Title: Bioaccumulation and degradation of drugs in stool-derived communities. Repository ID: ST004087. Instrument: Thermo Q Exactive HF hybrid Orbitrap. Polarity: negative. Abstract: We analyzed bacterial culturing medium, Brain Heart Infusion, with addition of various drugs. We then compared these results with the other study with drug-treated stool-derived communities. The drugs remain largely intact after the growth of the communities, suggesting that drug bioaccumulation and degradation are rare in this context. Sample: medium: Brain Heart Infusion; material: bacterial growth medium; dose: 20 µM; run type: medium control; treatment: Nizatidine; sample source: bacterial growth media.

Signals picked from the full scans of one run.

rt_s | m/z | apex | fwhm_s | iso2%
169 | 399.054 | 3.8e5 | 2 | -
169 | 325.053 | 3.2e5 | 2 | -
169 | 365.157 | 3.2e5 | 3 | -
169 | 390.152 | 2.0e5 | 3 | -
169 | 529.263 | 2.0e5 | 3 | -
169 | 114.019 | 1.6e6 | 3 | -
169 | 220.083 | 1.5e6 | 2 | -
169 | 245.971 | 1.3e6 | 2 | -
169 | 147.042 | 1.3e6 | 2 | -
169 | 138.984 | 1.3e6 | 2 | -
169 | 183.970 | 9.4e5 | 2 | -
169 | 87.008 | 9.2e5 | 9 | -
169 | 374.169 | 7.8e5 | 2 | -
169 | 146.542 | 7.2e5 | 2 | -
169 | 315.081 | 7.0e5 | 2 | -
169 | 131.019 | 6.7e5 | 2 | -
169 | 293.099 | 6.6e5 | 2 | -
169 | 145.551 | 6.3e5 | 2 | -
169 | 383.115 | 6.0e5 | 2 | -
169 | 297.086 | 5.7e5 | 3 | -
169 | 88.987 | 5.5e5 | 4 | -
169 | 629.309 | 5.5e5 | 2 | -
169 | 253.013 | 5.1e5 | 2 | -
169 | 279.018 | 4.9e5 | 2 | -
169 | 201.981 | 4.9e5 | 2 | -
169 | 191.002 | 4.9e5 | 3 | -
169 | 393.995 | 4.7e5 | 2 | -
169 | 345.050 | 4.2e5 | 2 | -
169 | 95.024 | 4.0e5 | 4 | -
169 | 502.216 | 3.9e5 | 3 | -
169 | 419.131 | 3.6e5 | 2 | -
169 | 474.221 | 2.9e5 | 5 | -
169 | 303.962 | 2.8e5 | 2 | -
169 | 658.307 | 2.5e5 | 2 | -
169 | 335.146 | 2.3e5 | 3 | -
169 | 344.147 | 1.6e5 | 3 | -
169 | 132.923 | 1.4e5 | 6 | -
170 | 417.163 | 8.6e5 | 3 | -
170 | 456.211 | 7.2e5 | 3 | -
170 | 443.080 | 6.3e5 | 1 | -
170 | 258.109 | 5.8e5 | 2 | -
170 | 182.996 | 4.6e5 | 3 | -
170 | 345.142 | 4.5e5 | 3 | -
170 | 278.125 | 3.8e5 | 4 | -
170 | 289.068 | 3.5e5 | 2 | -
170 | 433.242 | 3.5e5 | 2 | -
170 | 160.061 | 3.4e5 | 3 | -
170 | 260.039 | 3.2e5 | 2 | -
170 | 94.994 | 3.1e5 | 3 | -
170 | 357.226 | 2.7e5 | 4 | -
170 | 261.073 | 2.6e5 | 3 | -
170 | 311.099 | 2.4e5 | 2 | -
170 | 459.137 | 2.3e5 | 2 | -
170 | 343.235 | 2.0e5 | 3 | -
170 | 248.078 | 2.0e5 | 3 | -
170 | 401.215 | 1.9e5 | 10 | -
170 | 280.104 | 1.5e6 | 3 | -
170 | 174.088 | 1.1e6 | 2 | -
170 | 343.210 | 7.3e5 | 3 | -
170 | 193.035 | 6.7e5 | 5 | -
170 | 131.082 | 6.2e5 | 2 | -
170 | 602.196 | 4.9e5 | 2 | -
170 | 71.013 | 2.0e5 | 3 | -
170 | 711.406 | 2.0e5 | 3 | -
170 | 446.190 | 1.7e5 | 3 | -
170 | 333.093 | 1.4e5 | 5 | -
171 | 393.153 | 9.1e5 | 3 | -
171 | 202.083 | 6.0e5 | 2 | -
171 | 329.220 | 4.0e5 | 6 | -
171 | 337.126 | 3.1e5 | 4 | -
171 | 201.124 | 2.3e5 | 2 | -
171 | 416.179 | 2.2e5 | 4 | -
171 | 318.131 | 1.4e6 | 3 | -
171 | 523.325 | 1.1e6 | 3 | -
171 | 171.006 | 9.6e5 | 2 | -
171 | 308.099 | 6.1e5 | 3 | -
171 | 293.049 | 5.8e5 | 2 | -
171 | 276.120 | 5.4e5 | 4 | -
171 | 324.168 | 4.1e5 | 2 | -
171 | 215.033 | 2.7e5 | 2 | -
171 | 423.153 | 2.6e5 | 2 | -
171 | 291.120 | 2.2e5 | 1 | -
171 | 313.152 | 1.9e5 | 3 | -
171 | 415.184 | 1.7e5 | 3 | -
171 | 210.992 | 1.2e6 | 2 | -
171 | 315.204 | 9.2e5 | 3 | -
171 | 511.098 | 6.0e5 | 2 | -
171 | 235.076 | 4.5e5 | 2 | -
171 | 415.231 | 4.4e5 | 2 | -
171 | 385.173 | 4.2e5 | 3 | -
171 | 473.163 | 3.9e5 | 2 | -
171 | 513.123 | 3.6e5 | 2 | -
171 | 537.168 | 3.2e5 | 3 | -
171 | 504.232 | 2.9e5 | 3 | -
171 | 499.180 | 2.6e5 | 2 | -
171 | 159.077 | 1.6e5 | 2 | -
171 | 116.920 | 1.5e5 | 3 | -
172 | 545.184 | 1.1e6 | 2 | -
172 | 547.227 | 8.1e5 | 3 | -
172 | 191.030 | 6.4e5 | 5 | -
172 | 250.093 | 5.8e5 | 5 | -
172 | 701.275 | 4.0e5 | 2 | -
172 | 601.212 | 3.6e5 | 2 | -
172 | 122.072 | 2.7e5 | 2 | -
172 | 674.263 | 2.4e5 | 2 | -
172 | 166.062 | 1.8e5 | 2 | -
172 | 618.237 | 1.8e5 | 2 | -
172 | 341.109 | 1.4e6 | 2 | -
172 | 589.211 | 1.2e6 | 2 | -
172 | 377.086 | 1.1e6 | 2 | 30
172 | 431.104 | 9.5e5 | 2 | -
172 | 558.216 | 9.2e5 | 2 | -
172 | 354.179 | 7.9e5 | 2 | -
172 | 228.064 | 6.6e5 | 2 | -
172 | 598.285 | 4.5e5 | 2 | -
172 | 459.045 | 4.5e5 | 2 | -
172 | 96.778 | 4.3e5 | 2 | -
172 | 414.200 | 4.0e5 | 2 | -
172 | 96.780 | 3.4e5 | 2 | -
172 | 373.192 | 3.2e5 | 2 | -
172 | 401.168 | 2.9e5 | 3 | -
172 | 311.038 | 2.4e5 | 2 | -
172 | 600.300 | 2.3e5 | 2 | -
172 | 475.131 | 1.7e5 | 2 | -
172 | 557.258 | 1.4e5 | 2 | -
173 | 403.184 | 1.4e6 | 2 | -
173 | 433.194 | 9.9e5 | 2 | -
173 | 518.173 | 6.5e5 | 2 | -
173 | 722.301 | 5.7e5 | 2 | -
173 | 167.997 | 4.1e5 | 2 | -
173 | 419.179 | 4.0e5 | 3 | -
173 | 173.926 | 3.1e5 | 3 | -
173 | 276.139 | 2.8e5 | 2 | -
173 | 396.189 | 2.5e5 | 2 | -
173 | 422.178 | 2.2e5 | 2 | -
173 | 416.252 | 2.2e5 | 2 | -
173 | 373.221 | 2.1e5 | 3 | -
173 | 375.152 | 2.1e5 | 3 | -
173 | 320.147 | 2.1e5 | 2 | -
173 | 786.346 | 2.0e5 | 2 | -
173 | 412.257 | 1.8e5 | 2 | -
173 | 395.131 | 1.7e5 | 2 | -
173 | 168.043 | 1.7e5 | 2 | -
173 | 304.145 | 1.5e5 | 2 | -
173 | 272.173 | 1.4e6 | 3 | -
173 | 323.029 | 9.4e5 | 2 | -
173 | 304.115 | 6.1e5 | 2 | -
173 | 329.147 | 4.5e5 | 2 | -
173 | 460.206 | 3.6e5 | 7 | -
173 | 587.268 | 2.5e5 | 2 | -
173 | 543.690 | 2.2e5 | 4 | -
173 | 487.216 | 2.1e5 | 5 | -
173 | 447.174 | 2.1e5 | 4 | -
173 | 453.211 | 1.6e5 | 3 | -
173 | 382.174 | 1.6e5 | 5 | -
174 | 78.958 | 9.8e5 | 2 | -
174 | 473.091 | 7.2e5 | 2 | -
174 | 253.131 | 6.9e5 | 2 | -
174 | 178.072 | 5.4e5 | 2 | -
174 | 677.339 | 5.0e5 | 2 | -
174 | 544.226 | 4.7e5 | 2 | -
174 | 206.067 | 3.4e5 | 3 | -
174 | 348.141 | 2.7e5 | 2 | -
174 | 88.987 | 2.6e5 | 5 | -
174 | 343.163 | 2.5e5 | 3 | -
174 | 547.289 | 1.9e5 | 2 | -
174 | 400.232 | 1.8e5 | 2 | -
174 | 190.969 | 1.5e6 | 4 | -
174 | 115.003 | 9.3e5 | 2 | -
174 | 161.056 | 8.6e5 | 3 | -
174 | 114.019 | 6.3e5 | 2 | -
174 | 246.109 | 6.1e5 | 2 | -
174 | 537.063 | 6.0e5 | 1 | -
174 | 405.071 | 3.8e5 | 2 | -
174 | 303.060 | 3.7e5 | 2 | -
174 | 371.157 | 3.2e5 | 2 | -
174 | 166.965 | 2.9e5 | 4 | -
174 | 236.023 | 2.5e5 | 2 | -
174 | 329.194 | 2.0e5 | 3 | -
174 | 198.991 | 1.9e5 | 2 | -
174 | 71.013 | 1.8e5 | 6 | -
174 | 140.011 | 1.6e5 | 2 | -
174 | 310.152 | 1.6e5 | 5 | -
174 | 415.124 | 4.4e5 | 2 | -
174 | 185.056 | 4.0e5 | 3 | -
174 | 133.027 | 3.8e5 | 2 | -
174 | 373.065 | 3.4e5 | 2 | -
174 | 301.045 | 3.2e5 | 2 | -
174 | 543.243 | 2.2e5 | 2 | -
174 | 85.029 | 2.2e5 | 5 | -
174 | 204.015 | 2.0e5 | 2 | -
175 | 483.294 | 1.1e6 | 2 | -
175 | 202.083 | 6.8e5 | 3 | -
175 | 158.925 | 5.7e5 | 2 | -
175 | 581.272 | 4.8e5 | 2 | -
175 | 308.162 | 4.2e5 | 2 | -
175 | 210.962 | 4.1e5 | 2 | -
175 | 257.126 | 3.9e5 | 4 | -
175 | 257.114 | 3.6e5 | 2 | -
175 | 178.940 | 3.6e5 | 2 | -
175 | 264.147 | 2.9e5 | 2 | -
175 | 178.884 | 2.1e5 | 2 | -
175 | 406.138 | 1.9e5 | 2 | -
175 | 322.045 | 1.4e6 | 2 | -
175 | 342.144 | 8.7e5 | 2 | -
175 | 303.131 | 7.0e5 | 3 | -
175 | 420.022 | 4.2e5 | 2 | -
175 | 443.632 | 3.6e5 | 2 | -
175 | 401.108 | 3.4e5 | 2 | -
175 | 272.089 | 3.4e5 | 1 | -
175 | 197.895 | 3.3e5 | 2 | -
175 | 559.238 | 3.3e5 | 2 | -
175 | 376.136 | 3.2e5 | 3 | -
175 | 245.170 | 3.1e5 | 3 | -
175 | 331.055 | 3.1e5 | 2 | -
175 | 314.906 | 2.4e5 | 2 | -
175 | 262.105 | 2.3e5 | 4 | -
175 | 332.110 | 2.0e5 | 3 | -
175 | 112.936 | 2.0e5 | 2 | -
175 | 412.882 | 1.9e5 | 2 | -
175 | 399.165 | 1.5e5 | 2 | -
176 | 164.957 | 4.2e5 | 3 | -
176 | 301.188 | 3.7e5 | 5 | -
176 | 216.928 | 3.7e5 | 2 | -
176 | 412.113 | 3.3e5 | 3 | -
176 | 251.115 | 2.6e5 | 3 | -
176 | 96.701 | 2.4e5 | 2 | -
176 | 97.238 | 2.3e5 | 2 | -
176 | 277.033 | 1.4e5 | 2 | -
176 | 460.028 | 5.4e5 | 2 | -
176 | 199.001 | 3.1e5 | 3 | -
176 | 372.082 | 2.5e5 | 2 | -
176 | 406.076 | 2.1e5 | 3 | -
176 | 364.066 | 2.1e5 | 2 | -
176 | 270.157 | 2.0e5 | 3 | -
176 | 274.105 | 1.1e6 | 3 | -
176 | 369.059 | 8.2e5 | 2 | -
176 | 383.059 | 6.8e5 | 2 | -
176 | 543.171 | 6.3e5 | 1 | -
176 | 300.049 | 6.1e5 | 2 | -
176 | 433.158 | 5.1e5 | 2 | -
176 | 330.071 | 2.7e5 | 3 | -
176 | 479.146 | 1.8e5 | 2 | -
176 | 423.665 | 1.5e5 | 3 | -
177 | 445.193 | 1.4e6 | 2 | -
177 | 246.073 | 1.2e6 | 2 | 21
177 | 619.305 | 8.2e5 | 2 | -
177 | 328.174 | 6.0e5 | 2 | -
177 | 268.055 | 5.0e5 | 1 | -
177 | 673.270 | 5.0e5 | 3 | -
177 | 362.121 | 3.8e5 | 4 | -
177 | 250.093 | 3.3e5 | 3 | -
177 | 404.131 | 2.2e5 | 2 | -
177 | 405.163 | 1.3e5 | 3 | -
177 | 393.222 | 1.5e6 | 2 | -
177 | 188.067 | 1.4e6 | 2 | -
177 | 308.099 | 1.2e6 | 2 | -
177 | 259.105 | 1.1e6 | 2 | -
177 | 156.077 | 1.1e6 | 2 | -
177 | 180.148 | 9.1e5 | 2 | -
177 | 266.088 | 8.9e5 | 4 | -
177 | 567.334 | 6.4e5 | 2 | -
177 | 155.059 | 6.2e5 | 2 | -
177 | 190.072 | 5.8e5 | 4 | -
177 | 280.104 | 5.6e5 | 3 | -
177 | 93.045 | 5.1e5 | 2 | -
177 | 444.247 | 4.9e5 | 3 | -
177 | 110.072 | 4.3e5 | 2 | -
177 | 521.329 | 3.9e5 | 2 | -
177 | 420.174 | 3.7e5 | 2 | -
177 | 430.231 | 3.2e5 | 3 | -
177 | 307.115 | 2.4e5 | 2 | -
177 | 137.035 | 2.1e5 | 2 | -
177 | 135.029 | 1.9e5 | 2 | -
177 | 386.241 | 1.8e5 | 7 | -
177 | 114.055 | 1.6e5 | 3 | -
177 | 354.179 | 1.6e5 | 2 | -
178 | 373.210 | 1.5e6 | 2 | -
178 | 179.056 | 1.3e6 | 4 | -
178 | 242.151 | 1.2e6 | 2 | -
178 | 292.115 | 1.0e6 | 2 | -
178 | 345.215 | 1.0e6 | 2 | -
178 | 116.928 | 7.7e5 | 11 | -
178 | 195.051 | 6.8e5 | 4 | -
178 | 239.115 | 6.5e5 | 2 | -
178 | 358.210 | 6.1e5 | 2 | -
178 | 289.115 | 5.8e5 | 2 | -
178 | 472.205 | 5.6e5 | 2 | -
178 | 376.102 | 4.2e5 | 2 | -
178 | 236.078 | 4.0e5 | 4 | -
178 | 505.179 | 3.9e5 | 2 | -
178 | 372.225 | 3.9e5 | 2 | -
178 | 351.141 | 3.8e5 | 2 | -
178 | 387.152 | 3.7e5 | 2 | -
178 | 379.136 | 3.3e5 | 2 | -
178 | 402.236 | 2.9e5 | 2 | -
178 | 455.263 | 2.9e5 | 2 | -
178 | 531.280 | 2.7e5 | 2 | -
178 | 108.056 | 2.6e5 | 2 | -
178 | 420.236 | 2.3e5 | 2 | -
178 | 313.188 | 2.0e5 | 2 | -
178 | 429.247 | 1.9e5 | 2 | -
178 | 501.269 | 1.6e5 | 3 | -
178 | 132.923 | 1.6e5 | 4 | -
178 | 473.273 | 1.4e5 | 2 | -
178 | 315.131 | 1.4e5 | 4 | -
178 | 211.083 | 1.3e6 | 2 | -
178 | 215.067 | 1.2e6 | 2 | -
178 | 171.041 | 1.0e6 | 2 | -
178 | 243.062 | 1.0e6 | 3 | -
178 | 287.173 | 9.9e5 | 2 | -
178 | 388.147 | 9.2e5 | 2 | -
178 | 325.162 | 8.2e5 | 2 | -
178 | 290.100 | 7.4e5 | 3 | -
178 | 153.148 | 7.1e5 | 2 | -
178 | 189.051 | 7.1e5 | 3 | -
178 | 162.040 | 6.7e5 | 3 | -
178 | 406.220 | 6.3e5 | 3 | -
178 | 115.920 | 6.0e5 | 10 | -
178 | 337.126 | 6.0e5 | 3 | -
178 | 492.294 | 5.4e5 | 2 | -
178 | 100.933 | 4.9e5 | 10 | -
178 | 359.194 | 4.9e5 | 3 | -
178 | 320.110 | 4.9e5 | 3 | -
178 | 146.095 | 4.8e5 | 2 | -
178 | 217.119 | 4.4e5 | 5 | -
178 | 423.163 | 4.0e5 | 4 | -
178 | 516.279 | 3.9e5 | 2 | -
178 | 460.242 | 3.6e5 | 3 | -
178 | 367.136 | 3.5e5 | 2 | -
178 | 382.174 | 3.5e5 | 2 | -
178 | 331.126 | 3.3e5 | 3 | -
178 | 485.200 | 3.1e5 | 2 | -
178 | 326.147 | 2.9e5 | 2 | -
178 | 305.018 | 2.8e5 | 2 | -
178 | 296.137 | 2.8e5 | 2 | -
178 | 165.040 | 2.7e5 | 3 | -
178 | 340.163 | 2.7e5 | 3 | -
178 | 276.084 | 2.6e5 | 2 | -
178 | 416.216 | 2.6e5 | 3 | -
178 | 444.174 | 2.5e5 | 2 | -
178 | 388.221 | 2.4e5 | 2 | -
178 | 814.795 | 2.4e5 | 2 | -
178 | 474.257 | 2.4e5 | 3 | -
178 | 391.148 | 2.3e5 | 3 | -
178 | 248.089 | 2.3e5 | 2 | -
178 | 432.247 | 2.2e5 | 2 | -
178 | 357.104 | 2.0e5 | 3 | -
178 | 432.174 | 1.9e5 | 3 | -
178 | 370.210 | 1.9e5 | 2 | -
178 | 367.174 | 1.8e5 | 2 | -
178 | 408.199 | 1.7e5 | 3 | -
178 | 375.152 | 1.5e5 | 3 | -
178 | 425.180 | 1.5e5 | 3 | -
178 | 403.147 | 1.5e5 | 3 | -
178 | 105.018 | 1.4e5 | 3 | -
178 | 318.167 | 1.4e5 | 2 | -
178 | 349.137 | 1.3e5 | 2 | -
179 | 460.224 | 7.3e5 | 2 | -
179 | 361.137 | 4.5e5 | 3 | -
179 | 245.089 | 4.0e5 | 2 | -
179 | 317.183 | 3.6e5 | 3 | -
179 | 317.110 | 3.2e5 | 5 | -
179 | 395.131 | 2.9e5 | 2 | -
179 | 445.242 | 2.3e5 | 2 | -
179 | 390.116 | 1.9e5 | 2 | -
179 | 318.094 | 1.8e5 | 2 | -
179 | 377.132 | 1.6e5 | 3 | -
179 | 217.083 | 1.5e5 | 3 | -
179 | 531.206 | 1.4e5 | 2 | -
179 | 283.105 | 1.5e6 | 2 | -
179 | 282.121 | 1.3e6 | 3 | -
179 | 491.164 | 1.1e6 | 3 | -
179 | 348.105 | 8.1e5 | 3 | -
179 | 497.103 | 4.5e5 | 2 | -
179 | 365.121 | 3.1e5 | 3 | -
179 | 316.115 | 2.9e5 | 3 | -
179 | 306.095 | 2.1e5 | 2 | -
179 | 312.132 | 2.0e5 | 3 | -
179 | 418.159 | 1.6e5 | 3 | -
179 | 314.112 | 1.5e5 | 2 | -
179 | 314.055 | 1.4e5 | 2 | -
179 | 245.126 | 9.4e5 | 2 | -
179 | 519.159 | 4.2e5 | 2 | -
179 | 532.238 | 3.0e5 | 2 | -
179 | 462.185 | 2.9e5 | 3 | -
179 | 242.078 | 2.8e5 | 3 | -
179 | 171.006 | 1.4e5 | 2 | -
180 | 294.083 | 1.2e6 | 3 | -
180 | 274.152 | 6.2e5 | 3 | -
180 | 229.047 | 4.4e5 | 3 | -
180 | 224.068 | 3.8e5 | 3 | -
180 | 660.809 | 2.6e5 | 3 | -
180 | 490.180 | 2.1e5 | 2 | -
180 | 540.172 | 1.8e5 | 2 | -
180 | 681.179 | 1.6e5 | 2 | -
180 | 487.253 | 1.5e5 | 4 | -
180 | 520.750 | 1.4e5 | 3 | -
180 | 201.051 | 6.2e5 | 2 | -
180 | 345.178 | 4.5e5 | 3 | -
